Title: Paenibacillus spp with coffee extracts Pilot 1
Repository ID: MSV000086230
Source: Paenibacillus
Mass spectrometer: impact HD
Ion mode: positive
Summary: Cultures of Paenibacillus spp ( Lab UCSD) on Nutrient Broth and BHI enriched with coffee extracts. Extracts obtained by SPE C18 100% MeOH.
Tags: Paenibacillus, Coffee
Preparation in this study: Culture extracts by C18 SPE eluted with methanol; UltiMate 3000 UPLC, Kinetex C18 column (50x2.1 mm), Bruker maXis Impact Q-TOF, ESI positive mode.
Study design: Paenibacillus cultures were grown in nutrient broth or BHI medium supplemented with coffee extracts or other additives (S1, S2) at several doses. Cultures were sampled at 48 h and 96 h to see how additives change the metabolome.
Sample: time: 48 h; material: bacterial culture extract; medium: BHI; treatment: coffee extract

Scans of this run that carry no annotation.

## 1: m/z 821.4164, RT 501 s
158.1280 ... 110
685.4389 ... 1000
686.4420 ... 459
687.4429 ... 92
688.4488 ... 22
782.0397 ... 67
782.2896 ... 162
782.5413 ... 146
782.7899 ... 102
783.0477 ... 26
783.2942 ... 16
796.8003 ... 28
797.0511 ... 21
818.5677 ... 36
818.8168 ... 80
819.0670 ... 88
819.3188 ... 57
819.5645 ... 30

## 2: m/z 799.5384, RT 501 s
767.7853 ... 35
782.0405 ... 429
782.2916 ... 743
782.5414 ... 559
782.7937 ... 320
783.0433 ... 181
783.2897 ... 103
783.5520 ... 54
796.3024 ... 93
796.5496 ... 640
796.8026 ... 1000
796.8835 ... 46
797.0533 ... 953
797.2220 ... 46
797.3030 ... 672
797.5538 ... 372
797.7383 ... 29
797.8032 ... 199

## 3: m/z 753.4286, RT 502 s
88.0764 ... 90
685.4381 ... 1000
686.4416 ... 445
687.4452 ... 104
688.4459 ... 21
703.4515 ... 15
726.4663 ... 13

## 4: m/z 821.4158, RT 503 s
158.1273 ... 69
685.4388 ... 1000
686.4424 ... 390
687.4479 ... 116
688.4446 ... 24
703.4498 ... 17
782.0383 ... 73
782.2922 ... 105
782.5410 ... 89
782.7904 ... 56
783.0394 ... 29
797.0470 ... 18
808.0597 ... 18
818.5612 ... 47
818.8183 ... 65
819.0637 ... 73
819.3179 ... 30
819.5665 ... 27

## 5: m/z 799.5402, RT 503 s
641.4355 ... 25
685.4347 ... 33
767.5333 ... 25
782.0408 ... 415
782.2921 ... 694
782.5422 ... 598
782.7924 ... 358
783.0438 ... 193
783.2957 ... 88
783.5447 ... 35
796.3042 ... 56
796.5505 ... 625
796.8028 ... 1000
797.0517 ... 843
797.2185 ... 55
797.3032 ... 632
797.5508 ... 365
797.8032 ... 179

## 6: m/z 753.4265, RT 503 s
88.0756 ... 80
685.4367 ... 1000
686.4399 ... 498
687.4435 ... 115
688.4480 ... 14
703.4428 ... 12

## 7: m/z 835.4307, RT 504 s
104.9580 ... 13
172.9536 ... 14
685.4369 ... 1000
686.4401 ... 444
687.4456 ... 111
688.4507 ... 13
703.4461 ... 16
782.2955 ... 18
782.5358 ... 13
793.5471 ... 13
796.5442 ... 18
796.7995 ... 21
797.0524 ... 20
797.2955 ... 12
797.5543 ... 14
818.8155 ... 12
833.3197 ... 13
833.8323 ... 13

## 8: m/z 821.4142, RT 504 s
156.9642 ... 12
158.1275 ... 68
685.4369 ... 1000
686.4406 ... 458
687.4448 ... 104
688.4485 ... 11
703.4462 ... 20
782.0377 ... 33
782.2904 ... 59
782.5417 ... 81
782.7906 ... 42
783.0397 ... 15
783.2888 ... 13
807.8026 ... 16
818.5585 ... 18
818.8167 ... 38
819.0606 ... 29
819.3118 ... 26

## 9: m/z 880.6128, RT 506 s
198.1621 ... 65
217.0845 ... 172
467.3076 ... 43
685.4327 ... 120
686.4415 ... 42
782.5492 ... 43
796.8009 ... 43
860.9318 ... 474
861.2657 ... 551
861.6001 ... 344
861.9324 ... 165
862.2659 ... 65
876.6041 ... 48
877.3544 ... 126
877.6087 ... 79
877.8515 ... 84
878.1041 ... 56
880.6119 ... 1000

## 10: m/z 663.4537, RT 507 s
172.9552 ... 31
176.0422 ... 34
209.9208 ... 34
327.0650 ... 62
363.1666 ... 29
383.1353 ... 139
439.1981 ... 387
440.2038 ... 126
495.2631 ... 1000
496.2626 ... 367
497.2739 ... 59
519.2507 ... 33
551.3240 ... 606
552.3263 ... 142
553.3353 ... 36
607.3906 ... 210
608.3898 ... 90
663.4546 ... 88

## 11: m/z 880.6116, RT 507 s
217.0503 ... 52
217.0834 ... 183
685.4333 ... 75
782.5379 ... 69
782.8004 ... 48
841.0718 ... 95
860.9294 ... 560
861.2657 ... 679
861.5995 ... 461
861.9324 ... 262
862.2685 ... 153
876.6080 ... 89
876.9538 ... 61
877.3521 ... 134
877.6029 ... 105
877.8577 ... 73
878.1013 ... 62
880.6133 ... 1000

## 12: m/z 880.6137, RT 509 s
198.1633 ... 56
217.0488 ... 48
217.0844 ... 132
685.4391 ... 130
686.4398 ... 76
782.5396 ... 54
860.9297 ... 424
861.2683 ... 666
861.5999 ... 398
861.9360 ... 197
862.2598 ... 128
862.6013 ... 50
876.6090 ... 47
877.3571 ... 107
877.6098 ... 91
877.8514 ... 78
878.1071 ... 66
880.6129 ... 1000

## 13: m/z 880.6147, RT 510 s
217.0495 ... 101
217.0840 ... 148
685.4346 ... 94
686.4453 ... 55
782.2950 ... 85
797.0568 ... 53
860.9326 ... 538
861.2682 ... 620
861.6009 ... 503
861.9377 ... 221
862.2726 ... 127
876.6097 ... 53
877.1107 ... 60
877.3603 ... 86
877.6075 ... 112
877.8563 ... 88
878.1017 ... 92
880.6155 ... 1000

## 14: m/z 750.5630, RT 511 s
88.0758 ... 154
89.0785 ... 17
176.0410 ... 13
685.4397 ... 1000
686.4421 ... 327
687.4437 ... 56
747.0120 ... 18

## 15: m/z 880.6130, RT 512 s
217.0487 ... 71
217.0847 ... 95
685.4443 ... 71
782.2928 ... 70
840.8372 ... 78
860.9333 ... 445
861.2656 ... 694
861.6025 ... 514
861.9373 ... 291
862.2722 ... 78
866.3551 ... 81
876.6127 ... 74
877.1030 ... 65
877.3575 ... 90
877.6046 ... 173
877.8546 ... 88
878.1091 ... 73
880.6144 ... 1000

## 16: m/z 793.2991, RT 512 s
554.3666 ... 66
554.8669 ... 64
583.3862 ... 70
779.7675 ... 66
782.0407 ... 273
782.2915 ... 428
782.5485 ... 248
782.7890 ... 115
789.5397 ... 97
790.0390 ... 113
790.0815 ... 59
790.2980 ... 137
790.5366 ... 124
790.7823 ... 153
791.0340 ... 131
791.2860 ... 71
791.3409 ... 64
793.2988 ... 1000

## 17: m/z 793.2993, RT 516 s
496.3237 ... 66
554.3721 ... 67
670.4708 ... 70
699.4888 ... 66
775.7806 ... 80
782.0452 ... 296
782.2928 ... 448
782.5430 ... 280
782.7944 ... 187
789.5385 ... 80
789.7920 ... 72
790.2963 ... 94
790.5533 ... 103
790.7827 ... 93
791.0319 ... 80
791.3357 ... 64
791.5276 ... 70
793.2980 ... 1000

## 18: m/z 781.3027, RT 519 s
116.1112 ... 584
380.2346 ... 703
415.9296 ... 484
438.2849 ... 453
467.3117 ... 434
525.3539 ... 491
583.8995 ... 514
612.4158 ... 500
641.4359 ... 588
699.4763 ... 527
737.5126 ... 469
757.5185 ... 493
767.5248 ... 624
767.7806 ... 556
768.0282 ... 530
779.5233 ... 959
779.7175 ... 503
779.7766 ... 1000

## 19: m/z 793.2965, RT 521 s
447.2913 ... 104
467.3016 ... 122
525.3465 ... 111
532.0195 ... 114
670.4502 ... 103
670.9503 ... 100
757.5108 ... 113
775.7797 ... 92
782.0369 ... 491
782.2899 ... 505
782.5370 ... 277
782.7816 ... 166
789.5384 ... 202
790.0375 ... 143
790.5303 ... 168
790.7813 ... 180
791.5307 ... 157
793.2953 ... 1000

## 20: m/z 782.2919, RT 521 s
409.2573 ... 20
467.3022 ... 23
496.3288 ... 23
512.6704 ... 14
525.3463 ... 15
583.3939 ... 24
699.4764 ... 18
767.5327 ... 16
767.7810 ... 26
768.0342 ... 18
768.2817 ... 14
779.5279 ... 30
779.7380 ... 16
779.7761 ... 17
779.9238 ... 22
780.0270 ... 25
780.5262 ... 16
782.2906 ... 1000

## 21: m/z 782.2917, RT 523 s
116.1116 ... 15
409.2584 ... 22
435.2789 ... 15
438.2814 ... 23
496.3287 ... 20
525.3462 ... 19
554.3646 ... 18
583.3987 ... 17
612.4135 ... 16
767.7828 ... 29
768.0268 ... 19
768.2812 ... 19
779.0277 ... 18
779.5256 ... 18
779.7802 ... 32
779.9244 ... 21
780.0269 ... 18
782.2907 ... 1000

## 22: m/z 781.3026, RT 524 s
116.1128 ... 634
438.2789 ... 679
467.3055 ... 684
473.9719 ... 479
493.3220 ... 531
496.3238 ... 813
525.3442 ... 767
554.3715 ... 593
583.3889 ... 430
612.4073 ... 464
612.9066 ... 515
641.4438 ... 444
767.7849 ... 835
768.0268 ... 615
768.7709 ... 465
779.5247 ... 1000
779.7225 ... 442
779.7775 ... 618

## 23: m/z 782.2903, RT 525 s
438.2819 ... 18
454.9601 ... 15
467.3027 ... 13
473.9728 ... 13
496.3249 ... 19
512.6705 ... 13
525.3465 ... 19
641.4327 ... 20
670.4663 ... 15
699.9774 ... 15
767.7838 ... 25
768.0280 ... 24
768.2813 ... 16
779.5239 ... 15
779.7241 ... 20
779.7802 ... 19
780.0241 ... 20
782.2901 ... 1000

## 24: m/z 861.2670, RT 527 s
467.3008 ... 23
525.3450 ... 28
782.0336 ... 32
782.2852 ... 36
782.5392 ... 45
783.0494 ... 21
796.5439 ... 28
797.3152 ... 26
818.8126 ... 29
819.0648 ... 25
840.8282 ... 24
841.3221 ... 24
844.3371 ... 28
844.8382 ... 25
858.8381 ... 22
859.0786 ... 26
859.3435 ... 30
861.2640 ... 1000

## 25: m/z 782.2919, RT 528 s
409.2599 ... 21
438.2833 ... 22
467.3024 ... 20
473.9785 ... 16
493.3205 ... 17
493.6603 ... 16
525.3473 ... 18
554.3729 ... 16
583.3917 ... 23
612.4117 ... 19
729.0022 ... 18
764.7634 ... 15
767.5358 ... 15
767.7830 ... 17
768.0330 ... 24
779.5275 ... 25
780.0312 ... 17
782.2905 ... 1000

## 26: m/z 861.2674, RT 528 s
782.0358 ... 30
782.2917 ... 75
782.5392 ... 65
782.7958 ... 44
796.8021 ... 23
797.2985 ... 23
818.8182 ... 32
819.0649 ... 38
819.3124 ... 25
840.8337 ... 37
841.0833 ... 24
844.5886 ... 38
844.8329 ... 22
858.5923 ... 33
858.8462 ... 51
859.0909 ... 35
859.3458 ... 30
861.2673 ... 1000

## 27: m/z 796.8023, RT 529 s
496.3224 ... 42
758.0199 ... 37
782.0412 ... 380
782.2914 ... 729
782.5435 ... 552
782.7916 ... 344
783.0452 ... 232
783.2938 ... 81
783.5474 ... 39
793.0473 ... 177
793.2986 ... 352
793.5485 ... 396
793.8015 ... 200
794.0541 ... 165
794.3000 ... 108
794.5395 ... 85
794.7869 ... 54
796.8031 ... 1000

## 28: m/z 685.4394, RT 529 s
685.4388 ... 1000

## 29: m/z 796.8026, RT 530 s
512.6698 ... 37
779.7789 ... 31
782.0392 ... 415
782.2906 ... 642
782.5430 ... 552
782.7935 ... 353
783.0444 ... 192
783.2970 ... 71
783.5408 ... 40
793.0471 ... 150
793.2981 ... 314
793.5509 ... 342
793.7993 ... 247
794.0439 ... 133
794.2938 ... 141
794.5441 ... 81
794.7875 ... 53
796.8023 ... 1000

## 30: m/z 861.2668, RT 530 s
380.2390 ... 33
438.2864 ... 23
525.3449 ... 23
782.0395 ... 30
782.2919 ... 54
782.5417 ... 43
782.7873 ... 32
796.7988 ... 25
797.0501 ... 46
818.8267 ... 36
819.0647 ... 24
819.3137 ... 29
858.5939 ... 31
858.8452 ... 37
859.0925 ... 28
859.3372 ... 32
859.5992 ... 30
861.2671 ... 1000

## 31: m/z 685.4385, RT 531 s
685.4383 ... 1000

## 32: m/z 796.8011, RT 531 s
493.3231 ... 28
782.0399 ... 463
782.2897 ... 764
782.5430 ... 669
782.7922 ... 507
783.0428 ... 249
783.2910 ... 87
783.5375 ... 33
793.0488 ... 176
793.2971 ... 378
793.5476 ... 352
793.7981 ... 280
794.0511 ... 180
794.2923 ... 124
794.5366 ... 117
794.7863 ... 51
795.0255 ... 29
796.8000 ... 1000

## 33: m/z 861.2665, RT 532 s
409.2573 ... 32
554.3715 ... 30
782.0402 ... 45
782.2941 ... 44
782.5471 ... 41
782.7972 ... 26
797.0526 ... 31
797.2993 ... 28
818.8171 ... 50
819.0629 ... 30
819.3120 ... 25
840.8290 ... 27
844.5765 ... 32
858.8359 ... 43
859.0932 ... 48
859.3473 ... 39
859.5912 ... 28
861.2664 ... 1000

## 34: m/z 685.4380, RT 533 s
685.4374 ... 1000

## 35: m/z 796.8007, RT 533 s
493.3207 ... 30
641.9352 ... 33
782.0396 ... 438
782.2905 ... 652
782.5411 ... 595
782.7925 ... 420
783.0439 ... 180
783.2934 ... 81
793.0457 ... 119
793.2997 ... 338
793.5470 ... 334
793.8007 ... 210
794.0458 ... 131
794.2961 ... 123
794.5350 ... 83
794.7883 ... 41
795.0436 ... 34
796.8014 ... 1000

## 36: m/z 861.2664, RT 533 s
782.0315 ... 56
782.2899 ... 53
782.5421 ... 68
782.7875 ... 41
796.5485 ... 34
796.8019 ... 31
797.0568 ... 38
818.8178 ... 60
819.0554 ... 34
840.8256 ... 36
841.5709 ... 32
844.5805 ... 42
858.5848 ... 33
858.8455 ... 32
859.0914 ... 59
859.3448 ... 40
859.5934 ... 34
861.2650 ... 1000

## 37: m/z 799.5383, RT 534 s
782.0388 ... 389
782.2898 ... 707
782.5414 ... 583
782.7912 ... 340
783.0424 ... 229
783.2899 ... 119
783.5383 ... 58
796.0470 ... 27
796.2928 ... 65
796.5499 ... 616
796.7997 ... 917
796.9505 ... 24
797.0528 ... 1000
797.2219 ... 40
797.3033 ... 591
797.5518 ... 419
797.8044 ... 175
797.9395 ... 30

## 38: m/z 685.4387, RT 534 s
685.4375 ... 1000

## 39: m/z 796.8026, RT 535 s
641.4365 ... 37
782.0397 ... 408
782.2903 ... 639
782.5422 ... 640
782.7930 ... 422
783.0416 ... 196
783.2904 ... 95
783.5480 ... 39
793.0469 ... 106
793.2981 ... 342
793.5475 ... 344
793.7993 ... 247
794.0511 ... 153
794.2966 ... 104
794.5383 ... 98
794.7870 ... 67
795.2788 ... 33
796.8010 ... 1000

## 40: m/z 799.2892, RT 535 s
782.0384 ... 382
782.2913 ... 534
782.5415 ... 505
782.7934 ... 320
783.0431 ... 182
783.2893 ... 79
783.5334 ... 44
795.5569 ... 18
796.0503 ... 45
796.3002 ... 61
796.5532 ... 551
796.8012 ... 924
796.8972 ... 28
797.0526 ... 1000
797.1649 ... 23
797.2181 ... 18
797.3016 ... 485
797.5535 ... 338

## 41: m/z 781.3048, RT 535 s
116.1117 ... 622
380.2384 ... 448
415.9287 ... 486
438.2820 ... 663
467.3069 ... 569
525.3442 ... 526
525.8512 ... 495
554.3685 ... 703
554.8710 ... 522
583.3913 ... 434
583.8903 ... 611
670.4522 ... 432
728.4942 ... 495
729.0054 ... 462
767.7814 ... 455
779.2946 ... 458
779.5321 ... 1000
779.7369 ... 573

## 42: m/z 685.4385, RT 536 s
685.4380 ... 1000

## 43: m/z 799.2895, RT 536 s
782.0399 ... 362
782.2906 ... 708
782.5423 ... 595
782.7916 ... 343
783.0433 ... 205
783.2898 ... 94
783.5315 ... 56
783.7946 ... 24
795.5223 ... 29
796.0422 ... 69
796.2999 ... 73
796.5504 ... 606
796.8019 ... 1000
796.8921 ... 33
797.0538 ... 839
797.3043 ... 692
797.5557 ... 398
797.7398 ... 31

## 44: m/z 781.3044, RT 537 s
116.1117 ... 553
435.2774 ... 435
438.2831 ... 473
467.3049 ... 392
467.8069 ... 380
493.3241 ... 535
493.6607 ... 588
496.3283 ... 426
512.6757 ... 395
583.8978 ... 430
641.4360 ... 389
757.5184 ... 473
767.7769 ... 410
779.0263 ... 568
779.2828 ... 781
779.5309 ... 1000
779.7162 ... 432
779.7852 ... 394

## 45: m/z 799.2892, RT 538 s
583.3945 ... 23
782.0406 ... 422
782.2912 ... 710
782.5428 ... 604
782.7923 ... 491
783.0452 ... 232
783.2933 ... 96
783.5391 ... 68
783.7959 ... 31
784.0410 ... 25
796.0394 ... 52
796.2946 ... 64
796.5496 ... 684
796.8018 ... 1000
796.9020 ... 48
797.0532 ... 988
797.3025 ... 743
797.5538 ... 397

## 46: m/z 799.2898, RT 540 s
670.4557 ... 19
782.0403 ... 441
782.2903 ... 745
782.5424 ... 558
782.7922 ... 409
782.9299 ... 21
783.0434 ... 220
783.2927 ... 83
783.5467 ... 47
788.5242 ... 19
796.0429 ... 47
796.2998 ... 67
796.5533 ... 685
796.8007 ... 1000
797.0529 ... 891
797.2238 ... 20
797.3025 ... 639
797.5533 ... 389

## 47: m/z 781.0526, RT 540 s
116.1108 ... 532
380.2377 ... 514
409.2650 ... 568
454.9590 ... 514
467.3047 ... 889
496.3214 ... 824
525.3453 ... 747
554.3638 ... 633
583.3943 ... 527
612.4091 ... 611
641.4328 ... 808
767.7750 ... 853
768.2861 ... 597
770.7224 ... 554
778.5269 ... 661
779.0364 ... 663
779.2932 ... 672
779.5295 ... 1000

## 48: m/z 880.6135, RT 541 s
782.2888 ... 57
782.5436 ... 50
796.7976 ... 36
797.0473 ... 29
797.5505 ... 28
818.8046 ... 29
860.9305 ... 106
861.2635 ... 170
861.5986 ... 159
861.9371 ... 63
866.5917 ... 37
877.1013 ... 60
877.3516 ... 84
877.6020 ... 89
877.8540 ... 74
878.0992 ... 74
878.3510 ... 33
880.6125 ... 1000

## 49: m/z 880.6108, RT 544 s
782.2855 ... 37
782.5342 ... 40
782.7951 ... 40
796.7909 ... 25
797.0498 ... 33
844.5848 ... 31
860.9321 ... 120
861.2694 ... 148
861.5991 ... 115
861.9357 ... 43
862.2681 ... 36
866.6121 ... 34
877.0998 ... 27
877.3527 ... 77
877.6029 ... 82
877.8531 ... 79
878.0855 ... 39
880.6107 ... 1000

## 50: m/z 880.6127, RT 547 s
782.0287 ... 29
782.2952 ... 46
782.5475 ... 36
782.7942 ... 39
796.7976 ... 33
797.0544 ... 32
860.9337 ... 88
861.2653 ... 142
861.5959 ... 63
861.9213 ... 41
866.8516 ... 34
877.0979 ... 41
877.3492 ... 76
877.5990 ... 85
877.8531 ... 70
878.1008 ... 55
878.3478 ... 49
880.6117 ... 1000

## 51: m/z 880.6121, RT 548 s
240.9458 ... 33
782.2876 ... 36
782.5451 ... 43
796.8025 ... 48
797.0528 ... 30
844.3346 ... 42
860.9296 ... 97
861.2666 ... 105
861.5937 ... 72
861.9324 ... 34
863.5908 ... 32
866.5962 ... 31
877.1011 ... 50
877.3563 ... 83
877.6037 ... 100
877.8584 ... 57
878.1064 ... 42
880.6118 ... 1000

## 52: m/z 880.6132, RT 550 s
467.3029 ... 27
782.2928 ... 43
782.5432 ... 29
782.7884 ... 37
796.5524 ... 35
844.5908 ... 32
844.8252 ... 26
860.9303 ... 89
861.2628 ... 81
861.5917 ... 72
861.9367 ... 34
866.5841 ... 29
877.3553 ... 46
877.6017 ... 86
877.8633 ... 48
878.1075 ... 53
878.3492 ... 29
880.6129 ... 1000

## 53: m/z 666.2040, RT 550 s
107.9327 ... 61
172.9570 ... 71
176.0420 ... 60
176.9860 ... 60
186.9719 ... 92
200.9297 ... 77
214.9487 ... 140
228.9642 ... 149
240.9486 ... 75
254.9662 ... 150
271.9557 ... 73
519.2549 ... 443
520.2491 ... 66
551.3413 ... 78
663.2678 ... 79
663.4125 ... 77
663.4683 ... 64
666.2023 ... 1000

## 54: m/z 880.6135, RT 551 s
782.5319 ... 35
796.5397 ... 33
797.0497 ... 34
840.8179 ... 25
841.0788 ... 28
841.5750 ... 36
844.3316 ... 31
860.9273 ... 63
861.2570 ... 61
861.5979 ... 78
866.5940 ... 29
877.0985 ... 31
877.3564 ... 59
877.6033 ... 68
877.8428 ... 47
878.1024 ... 35
878.3436 ... 31
880.6113 ... 1000

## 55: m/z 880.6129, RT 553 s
172.9530 ... 29
240.9471 ... 40
642.4402 ... 28
796.8086 ... 25
816.2849 ... 24
860.9322 ... 52
861.2626 ... 92
861.6011 ... 86
863.5880 ... 25
866.6046 ... 29
877.0929 ... 30
877.3562 ... 58
877.5944 ... 38
877.8501 ... 44
878.1200 ... 63
878.3467 ... 65
878.4194 ... 87
880.6136 ... 1000

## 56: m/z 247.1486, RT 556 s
80.9101 ... 13
83.0233 ... 47
107.0269 ... 85
108.0293 ... 13
124.0562 ... 1000
125.0591 ... 57
148.0593 ... 309
149.0594 ... 36
165.0878 ... 114
184.8629 ... 16
189.0894 ... 41

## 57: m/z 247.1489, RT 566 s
65.9953 ... 43
84.0422 ... 24
107.0266 ... 107
110.0419 ... 27
120.0497 ... 39
124.0556 ... 1000
125.0593 ... 74
148.0587 ... 199
165.0878 ... 50

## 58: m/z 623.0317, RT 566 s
289.9262 ... 73
290.9132 ... 51
291.9252 ... 44
331.9418 ... 95
351.9507 ... 74
391.9619 ... 44
393.9601 ... 253
395.9607 ... 56
413.9692 ... 140
415.9662 ... 146
455.9811 ... 198
457.9785 ... 57
475.9884 ... 234
477.9820 ... 314
540.0028 ... 1000
541.0050 ... 98
558.0146 ... 272
623.0327 ... 746

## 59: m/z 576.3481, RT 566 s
110.0383 ... 499
116.0379 ... 168
138.0357 ... 98
155.0643 ... 96
178.1091 ... 324
183.1254 ... 707
184.1275 ... 127
211.1230 ... 587
212.1240 ... 90
217.0984 ... 231
223.1349 ... 1000
224.1385 ... 127
235.1017 ... 134
251.1308 ... 643
252.1372 ... 124
266.1120 ... 91
314.1596 ... 143
326.1955 ... 300

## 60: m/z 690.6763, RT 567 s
120.0490 ... 295
195.0913 ... 108
212.1194 ... 122
226.0984 ... 219
269.0904 ... 167
278.1317 ... 158
296.1467 ... 106
314.1220 ... 134
323.1582 ... 229
331.1499 ... 377
380.1627 ... 170
395.2196 ... 152
397.1581 ... 132
428.2061 ... 1000
429.2090 ... 219
485.2328 ... 146
673.3415 ... 194
682.8543 ... 131

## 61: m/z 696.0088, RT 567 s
120.0490 ... 153
195.0907 ... 147
212.1176 ... 120
226.0998 ... 184
278.1324 ... 126
285.0870 ... 108
296.1475 ... 131
314.1214 ... 115
323.1586 ... 181
331.1481 ... 335
341.1733 ... 103
388.1618 ... 151
395.2208 ... 102
413.1498 ... 107
428.2073 ... 1000
429.2103 ... 234
493.2320 ... 123
690.3464 ... 117

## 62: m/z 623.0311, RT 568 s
287.9330 ... 70
289.9298 ... 69
329.9451 ... 55
331.9413 ... 123
351.9490 ... 125
353.9446 ... 53
391.9668 ... 50
393.9616 ... 279
413.9697 ... 177
415.9651 ... 169
455.9812 ... 196
457.9770 ... 73
475.9890 ... 255
477.9825 ... 369
540.0026 ... 1000
541.0066 ... 119
558.0149 ... 318
623.0308 ... 892

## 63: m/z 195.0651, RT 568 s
70.9193 ... 144
72.8976 ... 301
90.9110 ... 69
110.0384 ... 141
111.9526 ... 117
114.9158 ... 166
123.0110 ... 56
130.9325 ... 55
131.9307 ... 101
132.9283 ... 1000
138.0368 ... 474
142.9252 ... 284
148.9446 ... 80
150.9406 ... 750
155.9474 ... 167
168.9544 ... 70
173.9588 ... 67
195.0653 ... 115

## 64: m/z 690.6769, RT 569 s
70.0259 ... 126
120.0489 ... 229
195.0898 ... 149
212.1172 ... 135
226.0999 ... 176
269.0895 ... 212
278.1328 ... 174
296.1460 ... 127
323.1583 ... 234
331.1491 ... 417
380.1619 ... 115
395.2173 ... 136
397.1566 ... 143
428.2072 ... 1000
429.2088 ... 193
485.2330 ... 136
673.3414 ... 154
682.3461 ... 121

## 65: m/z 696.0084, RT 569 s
120.0495 ... 180
195.0895 ... 139
217.0618 ... 85
226.0979 ... 248
234.0876 ... 80
278.1344 ... 145
296.1440 ... 105
314.1240 ... 121
323.1568 ... 238
331.1474 ... 338
332.1506 ... 84
388.1587 ... 141
395.2164 ... 157
428.2065 ... 1000
429.2082 ... 214
493.2309 ... 114
542.2610 ... 103
690.3469 ... 149

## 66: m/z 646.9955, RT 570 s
120.0492 ... 438
195.0899 ... 271
226.0986 ... 365
235.1009 ... 184
266.1080 ... 314
278.1339 ... 169
296.1472 ... 172
323.1586 ... 260
331.1486 ... 458
395.2169 ... 229
405.7120 ... 182
419.7100 ... 203
428.2066 ... 1000
429.2098 ... 276
468.2400 ... 166
526.2701 ... 194
558.2886 ... 172
628.2939 ... 244

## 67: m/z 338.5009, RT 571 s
70.0253 ... 239
84.0434 ... 245
98.9408 ... 109
110.0384 ... 1000
111.0410 ... 85
120.0491 ... 164
129.0721 ... 305
130.0558 ... 165
147.0848 ... 337
217.1106 ... 193
226.1083 ... 86
240.1133 ... 75
244.1465 ... 457
256.9499 ... 104
266.1440 ... 146
274.9566 ... 112
292.9708 ... 223
313.1736 ... 76

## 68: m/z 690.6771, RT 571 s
120.0491 ... 271
195.0902 ... 157
212.1187 ... 141
226.0980 ... 255
269.0918 ... 129
278.1338 ... 175
296.1474 ... 138
323.1591 ... 228
331.1492 ... 454
367.2220 ... 113
395.2213 ... 167
397.1568 ... 204
428.2070 ... 1000
429.2092 ... 228
485.2357 ... 208
632.8226 ... 116
673.3422 ... 142
682.3484 ... 135

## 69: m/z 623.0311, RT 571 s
289.9293 ... 58
291.9245 ... 62
331.9423 ... 114
333.9380 ... 42
351.9490 ... 70
353.9461 ... 54
373.9543 ... 43
393.9623 ... 227
413.9691 ... 149
415.9644 ... 136
455.9799 ... 185
457.9754 ... 65
475.9887 ... 191
477.9837 ... 360
540.0034 ... 1000
541.0059 ... 99
558.0137 ... 304
623.0322 ... 724

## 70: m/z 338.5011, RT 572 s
70.0253 ... 200
84.0439 ... 212
98.9405 ... 117
110.0387 ... 1000
120.0489 ... 155
129.0719 ... 353
130.0560 ... 165
147.0852 ... 250
155.0657 ... 83
217.1129 ... 130
244.1473 ... 467
245.1492 ... 97
248.1326 ... 89
256.9472 ... 105
266.1439 ... 116
274.9592 ... 142
292.9686 ... 155
313.1734 ... 103

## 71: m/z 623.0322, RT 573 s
269.9203 ... 50
289.9287 ... 64
291.9245 ... 48
329.9445 ... 50
331.9418 ... 121
351.9499 ... 87
373.9546 ... 44
393.9616 ... 229
413.9676 ... 152
415.9642 ... 145
455.9825 ... 204
457.9774 ... 52
475.9876 ... 189
477.9845 ... 376
540.0026 ... 1000
541.0063 ... 85
558.0142 ... 306
623.0303 ... 882

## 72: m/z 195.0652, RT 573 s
70.9181 ... 152
72.8980 ... 298
90.9118 ... 84
110.0384 ... 59
111.9516 ... 98
114.9158 ... 101
123.0115 ... 36
129.9657 ... 48
130.9329 ... 88
132.9285 ... 1000
138.0372 ... 289
142.9251 ... 234
148.9452 ... 61
150.9416 ... 744
155.9469 ... 108
168.9541 ... 78
173.9598 ... 80
195.0647 ... 80

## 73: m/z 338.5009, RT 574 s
70.0253 ... 236
84.0437 ... 171
98.9410 ... 83
110.0382 ... 1000
120.0500 ... 151
129.0717 ... 264
130.0567 ... 172
147.0849 ... 236
155.0646 ... 71
217.1134 ... 170
226.1339 ... 72
244.1467 ... 438
245.1478 ... 72
256.9457 ... 127
266.1441 ... 109
274.9588 ... 134
292.9705 ... 222
313.1721 ... 87

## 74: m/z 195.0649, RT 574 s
70.9182 ... 143
72.8976 ... 295
83.0231 ... 36
90.9119 ... 84
110.0383 ... 168
111.9519 ... 128
114.9158 ... 128
123.0114 ... 105
130.9328 ... 78
132.9282 ... 1000
138.0369 ... 525
142.9251 ... 298
148.9455 ... 59
150.9415 ... 809
155.9468 ... 143
168.9539 ... 61
173.9590 ... 90
195.0649 ... 120
